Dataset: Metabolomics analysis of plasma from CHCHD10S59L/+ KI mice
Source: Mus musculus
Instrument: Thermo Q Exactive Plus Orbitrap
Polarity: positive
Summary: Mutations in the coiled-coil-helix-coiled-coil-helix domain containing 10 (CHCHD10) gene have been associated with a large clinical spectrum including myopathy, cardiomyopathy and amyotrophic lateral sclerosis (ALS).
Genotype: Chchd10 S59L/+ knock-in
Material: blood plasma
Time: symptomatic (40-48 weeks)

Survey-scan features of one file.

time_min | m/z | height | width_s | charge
14.05 | 276.156 | 6.0e5 | 9 | -
14.06 | 88.040 | 5.0e5 | 1 | -
14.06 | 130.050 | 3.0e5 | 1 | -
14.06 | 83.061 | 1.1e6 | 4 | 1
14.07 | 61.041 | 5.7e5 | 2 | -
14.08 | 128.071 | 1.4e6 | 19 | -
14.08 | 156.077 | 5.0e5 | 14 | 1
14.09 | 102.056 | 1.6e6 | 5 | -
14.09 | 558.796 | 7.1e5 | 5 | 2
14.10 | 74.097 | 7.0e5 | 3 | -
14.10 | 114.092 | 5.3e5 | 10 | -
14.10 | 60.045 | 4.5e5 | 5 | -
14.11 | 109.077 | 6.1e5 | 2 | -
14.11 | 112.979 | 3.9e5 | 8 | -
14.11 | 70.066 | 3.1e5 | 1 | -
14.13 | 88.040 | 5.3e5 | 4 | -
14.13 | 60.045 | 4.5e5 | 2 | -
14.13 | 83.061 | 1.1e6 | 2 | -
14.13 | 370.164 | 6.4e5 | 4 | 1
14.13 | 565.132 | 3.6e5 | 20 | -
14.15 | 147.113 | 7.5e5 | 7 | -
14.15 | 132.066 | 1.9e6 | 7 | -
14.16 | 160.097 | 5.6e5 | 5 | 1
14.17 | 88.040 | 5.3e5 | 3 | -
14.18 | 496.341 | 1.2e6 | 1 | -
14.19 | 102.056 | 1.7e6 | 3 | -
14.19 | 83.061 | 1.0e6 | 8 | -
14.19 | 74.097 | 6.8e5 | 8 | -
14.20 | 60.045 | 4.8e5 | 5 | -
14.20 | 132.066 | 1.9e6 | 1 | -
14.20 | 88.076 | 1.5e6 | 38 | -
14.20 | 104.108 | 7.5e5 | 1 | -
14.20 | 186.059 | 6.2e5 | 4 | 1
14.20 | 88.040 | 5.8e5 | 3 | -
14.20 | 162.113 | 3.1e5 | 3 | -
14.21 | 143.082 | 3.6e5 | 19 | -
14.21 | 147.085 | 3.5e5 | 199 | -
14.22 | 102.056 | 1.8e6 | 2 | -
14.22 | 143.997 | 1.2e6 | 14 | -
14.22 | 61.041 | 6.0e5 | 7 | -
14.22 | 97.077 | 3.8e5 | 7 | -
14.23 | 130.050 | 3.5e5 | 24 | -
14.25 | 61.041 | 6.3e5 | 2 | -
14.25 | 60.045 | 4.4e5 | 3 | -
14.26 | 115.087 | 4.1e5 | 2 | -
14.26 | 132.066 | 2.0e6 | 4 | -
14.26 | 332.040 | 5.8e5 | 7 | -
14.26 | 583.105 | 3.2e5 | 7 | 1
14.27 | 74.061 | 6.2e5 | 18 | -
14.27 | 274.141 | 5.6e5 | 5 | -
14.27 | 334.035 | 3.0e5 | 4 | -
14.27 | 114.092 | 5.7e5 | 38 | -
14.27 | 151.116 | 3.1e5 | 6 | -
14.28 | 332.146 | 8.8e5 | 4 | -
14.29 | 237.097 | 1.1e6 | 51 | -
14.29 | 115.087 | 8.1e5 | 5 | -
14.29 | 86.061 | 6.8e5 | 14 | -
14.30 | 88.040 | 5.4e5 | 2 | -
14.30 | 236.090 | 7.4e5 | 50 | -
14.30 | 61.041 | 5.7e5 | 2 | -
14.32 | 143.997 | 1.3e6 | 6 | 1
14.32 | 70.066 | 1.0e6 | 7 | -
14.32 | 61.041 | 5.5e5 | 4 | -
14.32 | 249.109 | 7.5e5 | 47 | -
14.32 | 189.135 | 5.5e5 | 5 | -
14.32 | 100.076 | 3.8e5 | 44 | -
14.32 | 132.066 | 2.1e6 | 4 | -
14.32 | 117.074 | 3.2e5 | 10 | -
14.33 | 572.811 | 1.6e6 | 6 | 2
14.34 | 60.045 | 5.0e5 | 3 | -
14.37 | 74.097 | 6.5e5 | 7 | -
14.37 | 88.040 | 5.1e5 | 6 | -
14.37 | 104.108 | 5.6e5 | 3 | -
14.37 | 303.884 | 3.0e5 | 2 | -
14.38 | 61.041 | 5.9e5 | 1 | -
14.41 | 102.056 | 2.0e6 | 15 | -
14.41 | 195.123 | 4.0e5 | 118 | -
14.41 | 119.082 | 3.2e5 | 5 | -
14.42 | 83.061 | 1.2e6 | 3 | -
14.43 | 86.061 | 8.4e5 | 26 | -
14.43 | 147.085 | 3.8e5 | 67 | -
14.46 | 60.045 | 5.1e5 | 3 | -
14.47 | 571.803 | 5.5e5 | 7 | 2
14.47 | 129.066 | 3.1e5 | 30 | -
14.50 | 112.979 | 5.9e5 | 21 | -
14.50 | 61.041 | 6.4e5 | 7 | -
14.50 | 74.061 | 6.3e5 | 9 | -
14.50 | 60.045 | 5.6e5 | 3 | -
14.50 | 88.040 | 4.8e5 | 2 | -
14.51 | 74.097 | 6.8e5 | 4 | -
14.51 | 292.967 | 3.7e5 | 12 | -
14.51 | 130.050 | 3.4e5 | 2 | -
14.51 | 102.056 | 2.0e6 | 5 | -
14.52 | 132.102 | 1.0e6 | 6 | 1
14.52 | 60.045 | 4.4e5 | 7 | -
14.52 | 88.040 | 5.0e5 | 2 | -
14.52 | 203.140 | 3.1e5 | 6 | -
14.53 | 143.997 | 1.3e6 | 13 | -
14.53 | 205.119 | 3.1e5 | 15 | -
14.54 | 240.100 | 1.8e6 | 5 | 1
